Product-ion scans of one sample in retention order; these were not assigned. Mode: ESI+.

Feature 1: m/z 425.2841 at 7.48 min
strong (>30%): 423.303 135.123 319.205 237.056 405.201 235.238 203.104 151.132 366.394 183.108 155.083 99.079 123.075 171.070 265.259 267.265 369.284 282.114 137.085 95.052 273.016 347.296 235.102 327.279 309.245 423.232 283.253
medium (5-30%): 180.988

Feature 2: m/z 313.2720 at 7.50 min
strong (>30%): 267.224 237.219 285.238 253.133 107.085 299.246 251.247 93.074 265.263 112.125 109.098 237.100 81.067 149.062 295.237 97.062 287.247 294.256 234.219 299.280 252.243 97.106 131.094 286.233 181.074 267.271 293.207 311.191

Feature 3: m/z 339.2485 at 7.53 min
strong (>30%): 339.243 337.103 337.272
medium (5-30%): 209.078 161.143 337.190 149.132 235.205 305.238 240.196 275.246 295.230 259.239 153.125 321.275 277.252 76.062 287.271 225.219 324.258 225.177 199.167
weak (<5%): 181.078

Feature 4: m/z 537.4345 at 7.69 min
strong (>30%): 327.203 537.429 371.098 89.061 133.087
medium (5-30%): 535.338 535.371 177.112 225.040 125.139 211.240 355.081 285.004 355.056 193.125 285.140 299.295 300.062 405.301 183.120 224.062 478.386 111.121 176.112 234.159 157.094 195.130 375.102

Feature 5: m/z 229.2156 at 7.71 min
strong (>30%): 229.218
medium (5-30%): 201.186 117.089 211.125 163.145
weak (<5%): 103.073 123.112 171.112 212.164 211.167

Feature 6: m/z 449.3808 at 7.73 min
strong (>30%): 449.387 239.152
medium (5-30%): 447.367 447.311 151.091 343.317 89.057 111.114 145.106 291.254 148.118 334.243 403.269 281.223 312.078 133.084 429.225 197.108 221.114 194.146 364.294 126.136 314.225 317.277 319.140 95.048 255.214 447.186

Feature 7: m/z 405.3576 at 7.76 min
strong (>30%): 195.120 405.352
medium (5-30%): 89.058 133.082 403.291 99.089 93.067 172.171 154.125 95.085 139.114 231.221 361.311 371.243 197.109 177.106 180.092 129.092 296.172 385.314 189.157 303.159 255.122 276.200 349.186 199.151 333.157
weak (<5%): 293.216

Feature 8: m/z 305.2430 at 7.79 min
strong (>30%): 305.241 113.060
medium (5-30%): 146.095 251.156 249.217 303.220 243.216 258.228 303.273 221.828

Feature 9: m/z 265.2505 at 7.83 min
strong (>30%): 265.247
medium (5-30%): 209.189 175.144 248.242 235.205 186.125 167.096 203.167 231.201 161.096 109.098 248.130 139.103 207.124 177.166

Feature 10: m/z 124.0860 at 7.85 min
strong (>30%): 124.086
medium (5-30%): 97.065

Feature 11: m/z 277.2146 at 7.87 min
strong (>30%): 277.217
medium (5-30%): 119.084 178.084 149.018 236.089 258.234 147.125
weak (<5%): 147.072

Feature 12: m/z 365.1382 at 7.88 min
strong (>30%): 365.140
medium (5-30%): 128.962 265.152 101.053 169.051 345.273 149.098 109.104 239.226 363.176 238.254 271.247 363.198 275.286
weak (<5%): 321.236 363.220 363.255

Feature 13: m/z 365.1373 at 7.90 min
strong (>30%): 363.316 161.131 363.243 363.141 167.031 226.086 109.095 318.246 248.135 326.201 303.299 152.075 362.252 195.092 324.258
medium (5-30%): 201.122

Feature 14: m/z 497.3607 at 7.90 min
strong (>30%): 497.367 381.267
medium (5-30%): 495.374 382.278 481.428 337.118 99.042 243.234 167.096 323.259 196.097 439.342 280.284 195.093 479.347 153.129 236.117 495.333 281.242 481.466 204.115 379.254 272.265 495.287 209.117 102.071 142.937 133.104

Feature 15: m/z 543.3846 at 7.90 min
strong (>30%): 541.355 335.261 233.107 541.409 303.186 397.357 263.194 485.400 141.165 159.114 253.254 109.065 336.284 289.136 224.157 275.150 469.360 349.294 528.417 312.270 173.134 207.144 183.207 377.284 97.064 142.173 189.162 203.126

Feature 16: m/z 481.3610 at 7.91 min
strong (>30%): 481.365 479.335
medium (5-30%): 398.330 159.113 209.118 112.085 123.112 239.225 397.325 87.039 367.273 479.234 184.071 253.196 137.086 177.102 425.370 194.114 272.238 225.121 97.100 444.266 466.352 149.054 165.093 191.120 260.137 293.169

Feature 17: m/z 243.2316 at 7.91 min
strong (>30%): 243.229 215.198
medium (5-30%): 233.216 216.204
weak (<5%): 97.059 177.164 117.093 162.085 97.102 235.224 124.085 85.105 183.107 107.083 109.103

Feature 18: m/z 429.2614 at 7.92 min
strong (>30%): 429.263 413.380 413.369
medium (5-30%): 411.341 427.350 427.315 153.094 207.210 395.358 165.162 226.202 121.093 189.174 165.091 203.159 275.227 409.330 111.042 123.127 197.075 414.370 318.208 261.264 99.038 297.269 314.260 324.320 371.279

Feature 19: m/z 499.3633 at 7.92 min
strong (>30%): 499.357 497.352
medium (5-30%): 381.265 439.310 481.363 480.428 183.114 287.142 127.079 99.051 360.240
weak (<5%): 483.349 496.310 229.156 255.116 479.350 245.103 264.251 356.263 195.079 97.062 339.276 423.284 281.271 479.387 423.317 481.421 96.045

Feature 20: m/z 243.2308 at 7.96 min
strong (>30%): 243.228
medium (5-30%): 103.072
weak (<5%): 209.188 215.199 95.081 97.099 101.056 125.089 233.198 84.015 197.184

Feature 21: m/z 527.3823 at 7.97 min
strong (>30%): 467.346 450.336 175.159 449.344 247.168 525.259 357.247 239.128 225.125 199.154 468.361 299.272 201.171 508.414 243.117 243.238 248.173 253.086 509.370 113.101 159.116 112.120 187.155 188.150 326.303
medium (5-30%): 407.320 525.365 229.157

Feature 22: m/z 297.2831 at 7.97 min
strong (>30%): 256.268 297.287
medium (5-30%): 125.130 213.179 279.271 179.099 176.151 121.110 167.142 237.215 279.229 172.168 259.171 265.228 163.139 97.098 149.126 165.083 165.125 169.077 257.264 255.221 195.102 281.210 261.263 199.172

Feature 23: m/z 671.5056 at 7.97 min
strong (>30%): 671.498
medium (5-30%): 669.447 311.290 99.045 435.320 417.308 283.266 263.086 453.344 240.235 239.241 347.139 322.202 328.230 657.496 311.259 191.098 217.199 247.120 427.334 175.153 375.267 668.615 291.172 380.247 272.158 295.179 401.227

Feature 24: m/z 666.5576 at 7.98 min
strong (>30%): 145.122 649.511 265.148 283.256 664.442 225.111 361.300 284.272 146.125 243.173 95.081 290.255
medium (5-30%): 207.126 311.308 203.101 224.137 233.167 337.107 174.128 185.078 217.186 263.190 269.154 327.294 227.085 436.351 143.109 664.511

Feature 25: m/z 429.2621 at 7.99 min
strong (>30%): 429.267
medium (5-30%): 413.334 411.361 97.065 324.330 115.076 427.345 275.298 95.084 226.194 427.212 321.251 400.356 183.095 427.250 145.105 385.333 173.133 267.219 333.155 395.350 179.110 288.225 385.357 217.195 239.190 382.364 253.156

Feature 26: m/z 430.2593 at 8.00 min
strong (>30%): 430.260 413.345 275.278 414.341
medium (5-30%): 135.117 324.330 144.090 383.353 271.202 428.392 110.104 175.080 133.097 177.159 232.211 174.119 93.071 383.298 145.095 180.099 109.103 397.282 189.171 233.191 280.170 411.359 97.064 285.249

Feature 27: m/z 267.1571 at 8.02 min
strong (>30%): 267.154
medium (5-30%): 249.139 184.096 250.163 181.086 125.097 209.074 251.223
weak (<5%): 141.064

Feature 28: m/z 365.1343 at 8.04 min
strong (>30%): 363.281 149.019 122.034 244.105
medium (5-30%): 205.107 199.173 207.059 331.320 99.082 287.265 276.268 275.166 363.328 347.390 363.169 363.206

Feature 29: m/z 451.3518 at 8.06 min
strong (>30%): 451.347 203.179 187.142 189.166 391.326 109.097
medium (5-30%): 177.156 201.160 261.183 145.099 202.168 341.252 239.166 190.178 137.130 247.172 342.249 419.324 175.144 173.130 204.182 205.202 137.093 136.118 141.089 273.180 188.153 301.191

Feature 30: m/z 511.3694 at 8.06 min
strong (>30%): 203.181 451.358 511.362 189.162 391.331 453.368 263.203 452.365 191.177 163.146
medium (5-30%): 187.145 273.176 175.148 509.351 201.147 201.166 133.100 161.131 173.128 229.172 219.140 221.195 255.210 241.201 96.091 259.141 231.173 256.211

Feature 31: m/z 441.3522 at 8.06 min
strong (>30%): 439.290 135.114 111.122 187.139 111.083 397.237 155.059 141.086 203.167 381.380 109.099 137.126 439.365 169.114 343.170 174.123
medium (5-30%): 239.225 229.194 400.179 142.088 255.134 296.258 185.127 424.413 239.152 249.185 351.177 105.078

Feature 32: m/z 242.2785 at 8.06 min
strong (>30%): 207.174 221.004 215.194

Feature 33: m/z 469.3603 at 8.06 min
strong (>30%): 467.277 203.179 451.365 201.166
medium (5-30%): 201.134 265.253 136.108 217.110 123.107 392.343 287.247 207.176 170.148 143.003 197.139 452.341 187.107 247.166 219.178 223.146 233.186 262.156 229.203 109.098 133.100 192.171 95.080 195.098

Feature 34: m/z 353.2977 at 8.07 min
strong (>30%): 353.297
medium (5-30%): 307.259 179.174 91.052 95.092 351.182 331.299 293.138 179.148 351.229 187.115 251.133 313.284 181.115 332.290 163.150 169.092 275.145
weak (<5%): 230.156 241.223 275.184 351.149 163.109 335.290 351.271

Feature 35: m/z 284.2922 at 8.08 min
strong (>30%): 109.104 242.262 249.230 243.271 237.223 266.242 271.233 257.243 282.288
medium (5-30%): 265.104 211.238

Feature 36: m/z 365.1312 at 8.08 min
strong (>30%): 363.279 205.088 349.364 285.204 235.076 305.195 288.154 191.062 231.015 297.281 355.292 213.159 363.322 133.088 238.198 319.257
medium (5-30%): 363.253 334.293 181.066 305.265 150.048 333.289

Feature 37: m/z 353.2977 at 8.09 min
strong (>30%): 331.310 307.283 331.274 332.284 179.103 169.132 351.229 131.093 313.284 351.168 321.298 117.073 169.043 181.089 312.182 323.159 351.334 167.125 308.279 325.949 351.197 351.285 176.972 348.226 287.251

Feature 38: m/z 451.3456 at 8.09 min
strong (>30%): 449.331 203.169 204.193 165.117 139.109 143.112 281.132 307.101 432.292 449.278 139.082 99.044 193.096 384.349 323.283 435.370 170.111 257.167 417.253
medium (5-30%): 179.098 240.221 194.104 171.105 195.140 414.325 390.201 271.102 339.173

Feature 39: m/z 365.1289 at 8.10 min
strong (>30%): 365.132
medium (5-30%): 363.298 135.115 95.080 139.123
weak (<5%): 264.283 99.042 235.077 363.271 319.207 220.118 345.179 265.261 109.065 318.176 363.189 313.198 167.017 279.159

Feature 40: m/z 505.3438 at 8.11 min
strong (>30%): 505.343
medium (5-30%): 503.311 181.081 189.129 489.384 217.141
weak (<5%): 179.101 163.068 489.421 177.116 229.153 282.292 211.093 136.082 286.254 223.098 307.137 277.145 237.220 175.094 243.167 195.177 275.100 384.376 295.094 249.210 485.364 503.372

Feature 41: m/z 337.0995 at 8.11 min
strong (>30%): 337.099
medium (5-30%): 335.180 163.109 161.093 279.272 335.208 275.274 175.106 335.270 335.242
weak (<5%): 236.193 251.144 125.134 210.158 274.243 300.263 319.171 151.032 335.305 197.150 319.223 277.132 255.201

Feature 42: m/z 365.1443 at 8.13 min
strong (>30%): 363.286 185.132 95.080 335.273 182.083 207.089 345.151 185.152 363.330 277.124 149.017
medium (5-30%): 139.101 281.334 360.872 361.677 179.139 279.174

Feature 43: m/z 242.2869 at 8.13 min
strong (>30%): 242.284
medium (5-30%): 200.092 200.119 175.103 223.211

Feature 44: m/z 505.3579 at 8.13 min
strong (>30%): 503.308 280.239 467.411 271.267 503.246 226.199 503.345 232.175 343.180 203.125 251.131 251.174 189.148 207.178 483.365 297.165 437.313 175.144 482.341 287.199 371.265 391.269 213.129 243.115 484.383 137.064 239.238 121.096

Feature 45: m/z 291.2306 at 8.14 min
strong (>30%): 118.087 249.101 205.073 273.171 219.141 167.104 185.135

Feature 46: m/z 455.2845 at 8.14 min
strong (>30%): 453.320 81.072 233.220 179.107 421.306 421.349 235.158 313.177 187.130 121.097 171.058 247.171 327.230 453.219 159.121 111.045 227.119 329.241 452.349 319.230 453.250 251.190 289.224 435.389 175.130 191.179 313.253 211.128

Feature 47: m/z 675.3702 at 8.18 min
strong (>30%): 675.369
medium (5-30%): 673.475 555.420 556.414
weak (<5%): 672.453 239.083 376.193 233.178 293.144 133.082 163.087 571.424 183.100 357.149 219.105 372.203 407.310 175.137 318.185 313.316 297.149 249.116 204.156 595.408 166.086 178.123 421.378 129.088

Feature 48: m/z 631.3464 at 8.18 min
strong (>30%): 631.345
medium (5-30%): 512.389 629.459 245.137 552.455 175.142 551.431 271.187 130.018 277.213 259.199 163.068 161.136
weak (<5%): 210.118 300.123 528.394 628.467 89.057 141.084 221.153 263.169 251.097 322.249 291.230 313.297 118.082 420.327 611.399

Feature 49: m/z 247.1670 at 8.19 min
strong (>30%): 124.089
medium (5-30%): 206.136 165.111 167.103 231.042 202.048 125.094 134.105 111.047 159.115 202.126

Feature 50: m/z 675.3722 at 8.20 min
strong (>30%): 675.371
medium (5-30%): 555.424
weak (<5%): 673.456 117.092 175.132 309.133 239.083 596.479 167.064 263.145 291.220 278.139 335.144 596.418 557.429 286.043 155.112 483.371 595.422 597.498 163.091 425.362 595.500 379.322 121.096 485.393 571.423 410.337

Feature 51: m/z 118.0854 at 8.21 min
strong (>30%): 118.086
medium (5-30%): 118.120 118.064

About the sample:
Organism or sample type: Homo sapiens
MS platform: maXis
Preparation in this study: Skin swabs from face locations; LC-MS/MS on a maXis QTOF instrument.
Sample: time: day 1, 8 hours after first use; treatment: Colgate facial cleanser; material: facial skin swab
Title: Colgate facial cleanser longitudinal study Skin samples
